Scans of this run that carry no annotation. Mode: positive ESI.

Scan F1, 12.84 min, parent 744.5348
m/e:
124.086 153.052 205.085 236.150 251.091 264.265 269.099 351.093 382.220 480.374 484.360 485.359 498.376 518.269 572.402 575.351 630.392 632.411 633.416 653.320 684.514 687.490 693.344 709.381 710.381 725.644 742.524 744.539
Relative intensity:
4 5 6 10 16 5 6 4 5 6 17 4 6 6 5 5 7 8 6 5 5 6 8 100 6 8 43 64

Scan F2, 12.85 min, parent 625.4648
m/e:
133.061 135.044 139.077 153.052 181.053 181.094 182.057 207.064 213.074 216.161 235.060 250.255 253.070 254.074 264.272 296.330 297.327 309.132 310.137 323.191 327.145 328.145 414.348 453.339 534.595 534.650 535.592 625.463
Relative intensity:
22 28 22 20 61 30 20 44 28 20 45 22 100 28 29 59 24 73 22 22 45 20 22 21 94 35 52 19

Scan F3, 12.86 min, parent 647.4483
m/e:
147.115 193.045 195.065 207.144 213.076 214.076 291.111 294.132 335.236 347.181 365.192 405.181 407.211 423.198 424.205 425.214 441.287 455.354 479.258 535.325 536.324 537.340 538.339 589.434 591.394 592.390 645.485 647.450
Relative intensity:
1 1 3 1 4 1 2 1 2 2 1 1 1 3 1 1 3 1 2 16 8 5 1 2 3 1 2 100

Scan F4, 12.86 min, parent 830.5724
m/e:
108.077 259.097 260.164 270.146 277.107 288.157 295.117 306.170 316.155 317.149 332.148 334.165 335.168 336.158 352.176 598.400 658.430 710.532 711.533 718.449 719.466 720.474 768.535 770.554 771.555 772.560 828.559 830.576
Relative intensity:
3 3 4 5 5 11 4 10 4 3 5 18 4 4 7 5 13 5 5 3 10 5 6 16 7 5 36 100

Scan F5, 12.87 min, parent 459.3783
m/e:
457.306 459.381
Relative intensity:
5 100

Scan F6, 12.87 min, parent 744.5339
m/e:
161.096 187.074 205.085 206.089 207.103 223.097 233.081 251.092 252.093 269.100 381.230 463.230 484.365 498.388 515.334 518.275 523.249 575.354 576.352 630.397 635.375 684.515 687.480 688.484 693.353 709.381 742.520 744.535
Relative intensity:
6 4 14 4 6 9 12 73 12 16 5 8 4 4 5 4 4 19 6 7 11 5 13 6 6 100 30 31

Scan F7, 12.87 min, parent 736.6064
m/e:
211.100 223.120 233.171 236.152 239.091 251.090 271.088 276.014 279.088 290.139 295.019 360.156 450.237 456.359 474.378 475.386 478.279 481.367 496.342 498.389 500.385 732.519 733.492 733.553 734.490 734.532 734.587 736.613
Relative intensity:
7 6 6 21 10 14 7 6 7 6 6 7 6 7 32 17 7 8 6 10 7 7 15 19 15 13 10 100

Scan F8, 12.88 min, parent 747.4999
m/e:
205.088 251.093 252.096 269.103 575.356 687.482 693.349 709.383 710.386 711.381 712.383 744.535 747.503
Relative intensity:
2 13 2 2 3 2 3 100 36 27 3 2 21

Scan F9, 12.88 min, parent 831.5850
m/e:
231.102 260.162 277.106 286.149 288.159 290.169 295.118 296.123 306.170 316.158 334.166 337.127 352.176 538.377 551.288 598.410 658.435 718.456 719.465 720.467 722.490 769.542 770.554 771.560 774.542 828.564 829.570 831.590
Relative intensity:
3 5 10 4 5 4 6 4 3 3 13 3 3 3 3 3 3 3 15 3 3 3 10 5 4 13 7 100

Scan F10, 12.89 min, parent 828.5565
m/e:
277.109 288.161 295.120 304.153 306.170 316.155 334.165 335.166 352.178 353.176 374.161 437.219 547.306 608.351 658.430 659.430 718.452 719.468 720.464 721.465 768.528 769.551 770.554 771.564 825.597 825.655 826.607 828.556
Relative intensity:
31 31 21 16 38 42 94 21 34 17 17 18 22 16 39 35 22 100 36 20 32 18 82 41 43 27 20 100

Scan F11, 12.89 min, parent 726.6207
m/e:
122.095 205.085 236.149 237.158 251.093 269.103 270.103 293.169 294.137 383.215 393.347 441.251 442.353 456.373 470.378 472.356 474.381 477.318 486.393 488.397 490.369 537.414 553.364 666.527 685.434 722.584 724.610 726.627
Relative intensity:
11 13 50 13 53 23 11 12 22 11 13 11 11 11 11 19 49 11 14 11 12 11 15 15 11 17 79 100

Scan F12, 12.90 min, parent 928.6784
m/e:
118.125 298.193 308.166 309.166 323.119 326.173 360.135 372.179 390.194 391.189 408.199 503.254 565.242 566.294 593.269 607.261 644.414 653.292 760.559 814.549 868.590 868.665 869.611 870.635 875.593 925.625 926.664 928.683
Relative intensity:
12 12 12 16 11 10 12 13 17 18 12 10 12 9 13 10 12 24 11 9 10 10 15 17 11 19 83 100

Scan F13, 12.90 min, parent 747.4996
m/e:
205.086 233.082 251.093 252.096 269.103 575.355 635.374 687.481 693.350 709.383 710.386 711.381 712.382 744.539 745.542 747.502
Relative intensity:
3 2 13 2 5 3 2 4 4 100 37 28 2 4 2 23

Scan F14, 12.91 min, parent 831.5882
m/e:
249.112 259.098 270.154 277.108 288.161 295.117 296.119 306.172 307.153 316.158 332.156 334.165 335.173 337.121 598.396 607.338 658.424 718.430 719.472 720.477 769.529 770.556 771.554 773.519 775.538 828.563 829.558 831.594
Relative intensity:
2 3 2 9 5 5 3 2 2 2 3 8 4 3 4 3 4 2 11 5 2 8 4 2 3 5 7 100

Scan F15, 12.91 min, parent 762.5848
m/e:
236.150 260.127 288.122 306.132 334.123 362.195 372.249 418.258 494.346 496.365 497.359 498.376 499.390 500.391 501.403 538.336 539.336 604.456 606.470 647.453 648.457 650.464 651.461 758.538 758.594 759.591 760.583 762.589
Relative intensity:
23 8 7 8 6 7 6 10 10 11 6 10 7 6 7 12 7 6 6 6 6 20 14 8 31 63 20 100

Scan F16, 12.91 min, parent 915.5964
m/e:
259.095 287.096 293.105 305.104 311.116 333.097 351.109 352.119 407.170 415.222 433.232 478.319 531.234 549.230 559.240 577.278 578.281 591.259 592.264 637.303 638.306 745.485 857.617 911.623 911.671 912.648 913.636 915.601
Relative intensity:
8 9 12 8 9 16 22 8 13 10 8 10 21 7 22 30 13 91 30 31 10 11 8 12 20 37 7 100

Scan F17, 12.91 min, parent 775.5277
m/e:
115.073 146.119 231.159 251.179 273.213 308.150 309.207 339.297 391.272 494.393 506.351 511.339 549.360 550.306 551.278 645.395 662.391 663.409 664.411 665.404 743.597 771.557 772.577 773.352 773.418 773.600 773.700 775.534
Relative intensity:
3 9 5 4 5 4 3 4 3 5 3 4 7 5 4 9 3 18 6 4 5 3 9 5 6 19 4 100

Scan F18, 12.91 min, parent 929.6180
m/e:
122.095 146.121 282.178 290.177 292.174 323.110 324.108 326.176 344.188 372.180 373.186 390.195 391.191 451.259 496.355 584.315 644.422 653.304 759.507 816.562 868.592 869.601 869.671 870.620 925.635 926.665 927.676 929.615
Relative intensity:
9 8 8 9 9 20 9 19 31 15 8 32 11 8 8 8 8 14 8 9 11 17 10 8 15 69 39 100

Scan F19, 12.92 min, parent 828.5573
m/e:
108.083 246.859 261.076 263.098 277.108 280.090 295.118 307.080 316.150 325.086 334.167 335.161 336.165 352.177 353.182 374.161 381.157 486.348 584.352 586.085 657.427 719.471 720.460 770.560 825.597 826.523 826.593 828.565
Relative intensity:
22 20 16 23 35 22 26 56 20 32 57 18 21 20 22 24 20 18 17 17 18 21 19 36 93 19 59 100

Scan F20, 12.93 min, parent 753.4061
m/e:
693.350 694.353 695.349 709.383 710.386 711.383 712.384 713.386 750.624
Relative intensity:
5 3 3 100 60 76 30 8 2

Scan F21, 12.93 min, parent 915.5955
m/e:
287.090 293.103 305.100 333.101 351.111 477.315 485.230 503.244 531.238 532.240 549.247 558.226 559.236 560.232 577.280 578.287 590.251 591.260 592.263 636.296 637.300 638.303 857.621 869.567 911.634 912.641 913.644 915.604
Relative intensity:
15 8 14 10 19 8 8 10 27 8 9 9 13 10 37 15 12 73 43 22 20 20 11 12 11 24 13 100

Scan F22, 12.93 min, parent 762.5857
m/e:
236.152 260.130 262.147 306.129 307.129 324.140 373.256 419.257 423.208 436.270 438.281 494.349 496.361 497.368 498.377 499.378 500.394 538.338 539.338 604.457 606.467 648.432 650.463 651.478 758.593 759.589 760.596 762.591
Relative intensity:
10 5 12 8 5 5 6 5 5 5 5 8 12 8 15 7 6 10 8 7 8 5 22 5 31 35 28 100

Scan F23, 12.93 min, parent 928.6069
m/e:
298.180 323.114 326.175 336.166 344.186 345.189 354.168 372.179 390.192 391.204 408.200 502.334 503.240 565.246 653.295 654.299 695.456 696.449 756.469 808.574 814.537 868.587 869.599 924.963 925.620 925.659 926.668 928.613
Relative intensity:
5 7 6 5 10 6 6 9 16 10 5 5 5 9 5 5 5 7 7 6 5 11 9 6 8 8 38 100

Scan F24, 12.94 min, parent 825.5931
m/e:
118.123 122.098 244.167 251.087 269.099 307.078 317.226 325.090 329.155 332.156 334.168 343.194 361.209 364.909 381.157 391.209 436.301 477.320 480.332 486.360 521.025 623.407 657.436 719.464 768.540 822.588 823.547 825.594
Relative intensity:
18 13 21 15 14 16 13 14 19 20 22 17 16 14 17 19 16 32 15 33 14 15 14 22 18 14 37 100

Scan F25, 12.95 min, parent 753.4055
m/e:
653.318 693.350 694.350 695.351 709.381 710.384 711.382 712.383 713.384 749.508 750.516 750.622 751.627
Relative intensity:
2 5 3 3 100 60 82 37 9 3 2 5 2

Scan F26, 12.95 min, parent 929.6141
m/e:
173.055 305.098 305.176 307.078 308.160 323.111 326.173 327.176 344.187 362.151 372.178 373.184 380.174 390.190 391.184 566.218 757.525 819.533 845.976 848.648 868.595 869.593 870.601 872.638 873.638 926.667 927.670 929.619
Relative intensity:
6 7 5 5 8 9 16 5 8 5 21 7 6 21 6 5 10 8 5 6 14 14 9 7 5 39 23 100

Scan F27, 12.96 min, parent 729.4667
m/e:
117.091 147.112 162.113 207.132 236.147 250.142 251.140 293.174 294.136 312.888 321.169 322.170 377.327 379.329 431.292 432.295 456.377 474.382 475.381 476.269 476.382 488.390 489.401 697.469 726.623 727.469 727.626 729.472
Relative intensity:
17 12 14 14 15 18 13 19 13 9 78 24 16 11 28 11 12 31 11 9 10 22 13 10 77 12 53 100

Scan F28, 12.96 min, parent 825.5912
m/e:
217.086 245.073 263.090 270.148 306.738 307.080 325.098 333.156 334.173 381.154 382.159 389.208 455.218 477.321 478.325 486.354 487.346 567.346 572.391 661.471 680.481 719.471 768.546 769.560 822.716 823.122 823.551 825.594
Relative intensity:
26 26 54 33 26 42 31 35 37 40 30 36 26 100 33 36 24 46 26 30 25 23 24 37 28 24 32 96

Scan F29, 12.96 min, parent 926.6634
m/e:
237.154 252.169 305.101 323.112 324.115 326.180 327.189 344.182 345.188 354.174 362.159 372.180 390.191 391.198 408.193 756.467 808.566 816.465 816.580 866.629 868.591 869.600 870.617 923.653 923.700 924.627 924.711 926.668
Relative intensity:
19 16 23 22 16 22 20 38 17 32 18 42 42 20 16 25 23 23 19 19 23 27 27 19 20 24 17 100

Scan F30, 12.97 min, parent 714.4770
m/e:
93.123 151.112 214.154 236.150 292.192 321.167 322.173 432.305 441.211 456.383 474.384 475.374 497.288 696.653 710.586 711.384 711.456 711.497 711.590 712.233 712.385 712.610 714.480
Relative intensity:
11 10 13 18 8 100 22 8 16 9 14 8 21 8 14 18 13 16 16 9 11 19 100

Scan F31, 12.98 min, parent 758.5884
m/e:
144.100 236.149 259.242 276.267 277.277 306.132 352.136 362.195 418.261 478.352 480.371 496.363 497.363 498.377 499.378 538.333 539.334 548.381 576.536 604.457 650.462 651.456 713.383 714.393 738.590 739.595 756.633 758.594
Relative intensity:
11 55 7 36 11 11 7 8 13 10 12 53 24 41 13 12 7 7 10 10 18 9 11 10 13 8 8 100

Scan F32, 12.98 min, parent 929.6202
m/e:
122.095 253.164 261.111 305.102 317.160 323.113 324.118 326.175 327.179 344.191 372.180 390.190 432.209 563.370 566.274 593.276 673.407 757.487 815.550 847.627 868.591 869.619 870.602 871.619 925.953 926.667 927.678 929.629
Relative intensity:
7 8 7 13 9 12 8 16 7 13 20 29 10 9 7 7 9 9 9 9 18 17 10 8 11 66 37 100

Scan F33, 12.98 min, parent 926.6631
m/e:
122.095 259.093 295.114 305.096 309.174 316.160 323.115 344.186 354.172 360.153 362.158 372.178 390.192 429.232 521.317 756.467 756.536 808.577 816.557 848.655 868.584 868.647 869.609 871.627 923.654 924.580 924.676 926.672
Relative intensity:
13 15 12 16 19 12 28 14 11 15 11 43 32 11 10 12 10 10 9 10 50 14 23 12 14 11 12 100

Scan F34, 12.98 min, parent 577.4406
m/e:
295.185 296.188 535.230 574.406 575.411 577.444
Relative intensity:
11 14 6 5 15 100

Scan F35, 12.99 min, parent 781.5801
m/e:
143.147 146.115 302.721 326.122 340.298 375.300 414.304 447.297 474.378 483.186 486.358 500.211 505.340 511.329 512.324 518.392 584.442 639.490 639.525 640.530 672.350 777.542 778.575 779.508 779.585 779.739 779.856 781.581
Relative intensity:
8 12 9 8 8 8 8 10 11 10 10 12 9 12 10 9 10 9 8 8 8 9 98 27 100 8 10 57

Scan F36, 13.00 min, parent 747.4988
m/e:
189.089 205.085 223.094 233.081 251.091 252.096 262.143 269.102 308.150 463.226 498.374 632.409 635.372 684.515 685.524 687.479 693.348 695.345 709.381 710.384 711.379 712.385 744.537 745.542 747.503
Relative intensity:
2 9 2 3 21 4 2 3 3 2 2 2 2 3 3 2 3 2 100 31 25 2 21 18 39

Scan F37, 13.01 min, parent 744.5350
m/e:
177.088 189.095 205.086 206.086 216.139 223.094 233.078 236.150 251.092 252.097 262.144 269.103 272.127 308.149 400.245 463.232 484.360 486.376 572.392 573.395 575.354 632.414 635.382 684.515 685.513 709.380 742.522 744.539
Relative intensity:
5 4 13 4 4 6 5 5 40 9 5 5 3 7 5 8 4 9 13 4 5 7 4 12 9 18 15 100

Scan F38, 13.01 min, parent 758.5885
m/e:
200.135 231.162 236.148 276.268 277.274 294.278 300.292 306.138 380.207 426.207 478.353 480.363 496.365 497.366 498.381 499.381 538.335 548.386 558.514 576.535 577.538 604.457 650.463 651.465 738.590 739.587 756.522 758.592
Relative intensity:
8 8 24 38 9 9 8 8 12 9 13 13 39 16 18 13 10 16 11 12 15 8 21 8 46 15 8 100

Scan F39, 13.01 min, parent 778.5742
m/e:
109.103 124.094 146.114 157.101 233.173 236.147 252.141 406.187 496.323 497.315 498.316 505.315 511.318 533.273 558.369 591.330 611.273 664.247 666.447 667.367 677.439 774.542 774.606 775.536 776.530 776.641 776.706 778.581
Relative intensity:
6 6 6 5 6 5 4 4 7 4 5 7 4 7 5 5 4 6 3 6 5 4 10 26 22 10 5 100

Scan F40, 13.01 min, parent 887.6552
m/e:
223.138 278.268 428.101 455.251 539.216 540.225 548.480 549.234 551.233 551.269 593.276 609.264 610.265 611.251 711.514 731.560 775.524 776.526 828.557 883.514 883.601 884.526 884.952 885.624 887.658
Relative intensity:
7 5 8 4 6 7 6 4 5 8 7 9 8 9 4 5 19 11 7 8 7 10 7 14 100

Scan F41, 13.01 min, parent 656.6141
m/e:
179.071 197.080 207.064 225.074 226.084 268.267 282.280 302.096 325.082 337.212 355.215 377.193 419.204 432.239 437.216 467.336 468.336 489.327 544.359 545.369 546.377 549.339 601.447 612.520 638.606 639.601 653.581 656.617
Relative intensity:
14 19 18 100 9 9 12 8 9 10 8 24 13 13 20 51 13 14 25 9 14 57 18 7 18 12 8 27

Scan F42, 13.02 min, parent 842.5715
m/e:
254.156 272.166 273.154 282.148 284.162 300.159 301.163 318.170 319.174 328.155 329.153 346.165 347.167 348.170 364.174 558.306 670.427 671.422 722.531 730.452 731.456 761.604 782.552 783.561 784.560 839.616 840.651 842.575
Relative intensity:
5 3 2 4 2 10 3 9 2 5 2 21 4 2 6 2 6 2 2 3 2 2 12 8 3 2 2 100

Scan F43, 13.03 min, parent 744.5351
m/e:
205.085 223.096 233.079 236.151 251.091 251.139 252.096 262.144 269.101 308.150 463.228 484.361 486.374 496.358 572.390 575.357 632.410 635.374 665.493 684.512 685.519 687.481 709.379 740.560 740.690 742.520 742.709 744.540
Relative intensity:
14 7 13 8 58 5 9 8 14 11 6 7 5 4 9 4 9 5 5 13 6 5 33 4 4 9 4 100

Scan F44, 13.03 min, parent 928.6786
m/e:
208.143 277.105 305.102 314.141 323.111 324.116 354.170 362.159 372.181 378.153 390.187 391.184 501.313 757.534 760.519 819.546 847.638 868.583 868.656 869.604 871.621 872.606 925.614 925.738 925.964 926.568 926.664 928.681
Relative intensity:
9 15 44 10 62 14 9 12 15 12 12 9 18 9 9 12 11 13 27 10 19 9 13 13 11 11 49 100

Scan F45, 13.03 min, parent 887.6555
m/e:
146.114 147.115 245.112 276.272 428.089 533.243 539.256 540.217 549.234 551.236 591.278 593.263 606.412 609.267 610.246 611.268 662.458 710.511 775.530 776.560 811.530 868.630 884.515 884.597 885.648 887.655
Relative intensity:
6 5 8 5 6 5 11 10 6 5 7 9 7 18 5 9 5 5 16 6 6 5 14 6 8 100

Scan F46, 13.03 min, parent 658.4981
m/e:
151.073 161.058 179.071 189.053 197.080 207.066 225.076 226.077 243.088 265.068 377.192 419.202 432.234 437.213 438.217 467.334 489.317 490.323 544.357 546.372 547.381 549.340 550.341 601.443 602.445 656.485 656.615 658.501
Relative intensity:
13 11 34 13 19 39 100 9 9 11 40 7 9 41 9 22 46 8 10 13 8 78 21 52 13 51 15 65

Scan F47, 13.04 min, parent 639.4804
m/e:
105.069 134.070 151.075 152.079 161.060 162.056 163.065 179.070 189.059 190.057 197.076 198.087 199.150 207.064 225.077 226.075 243.084 264.120 265.128 302.205 311.310 337.198 355.215 356.223 467.335 639.474
Relative intensity:
5 11 18 6 6 5 7 24 5 5 21 6 7 24 100 20 23 11 6 8 5 12 27 6 19 7

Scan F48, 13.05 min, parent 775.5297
m/e:
109.100 122.100 127.040 136.112 137.130 145.058 146.118 185.047 201.077 203.054 239.237 240.241 243.082 243.204 291.194 313.273 314.275 320.145 420.349 475.320 497.308 498.314 499.311 519.295 520.300 613.476 773.590 775.532
Relative intensity:
1 1 1 2 2 1 3 1 1 1 2 1 2 1 2 6 3 1 1 2 27 9 3 12 4 1 4 100

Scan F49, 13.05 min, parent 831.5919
m/e:
211.092 221.079 265.068 265.105 267.087 268.087 277.105 285.097 295.116 303.132 355.075 376.169 391.284 477.202 495.217 534.264 591.508 607.346 608.350 615.417 719.469 720.474 721.474 773.598 774.601 775.526 829.592 831.596
Relative intensity:
2 2 2 2 9 2 6 3 3 2 2 2 1 2 2 2 1 4 2 1 12 6 2 3 2 3 3 100

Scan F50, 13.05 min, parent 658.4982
m/e:
133.064 161.059 179.070 189.053 197.080 207.065 208.068 225.076 226.079 243.083 265.064 355.208 377.196 432.230 434.250 437.215 467.338 468.340 489.318 490.320 546.373 549.337 550.342 601.444 602.451 656.488 656.620 658.502
Relative intensity:
7 13 18 10 6 26 4 100 11 7 4 9 16 4 7 5 11 4 32 5 9 32 9 29 9 19 5 33

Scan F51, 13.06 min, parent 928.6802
m/e:
118.124 122.098 179.122 221.078 259.097 287.091 305.099 306.100 323.112 324.112 354.172 362.162 372.182 501.334 566.285 653.291 758.525 759.499 759.585 809.566 869.622 869.670 871.622 872.624 924.656 925.645 926.670 928.679
Relative intensity:
18 15 12 13 20 19 31 15 68 22 17 18 12 12 12 15 14 15 14 14 14 12 23 26 18 15 83 100

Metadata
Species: Cyanobacteria
MS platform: maXis
Study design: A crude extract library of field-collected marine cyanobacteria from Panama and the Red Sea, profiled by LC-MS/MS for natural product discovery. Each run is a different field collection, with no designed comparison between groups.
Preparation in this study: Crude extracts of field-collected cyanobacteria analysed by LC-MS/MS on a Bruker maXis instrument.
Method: maXis LC-MS/MS
Material: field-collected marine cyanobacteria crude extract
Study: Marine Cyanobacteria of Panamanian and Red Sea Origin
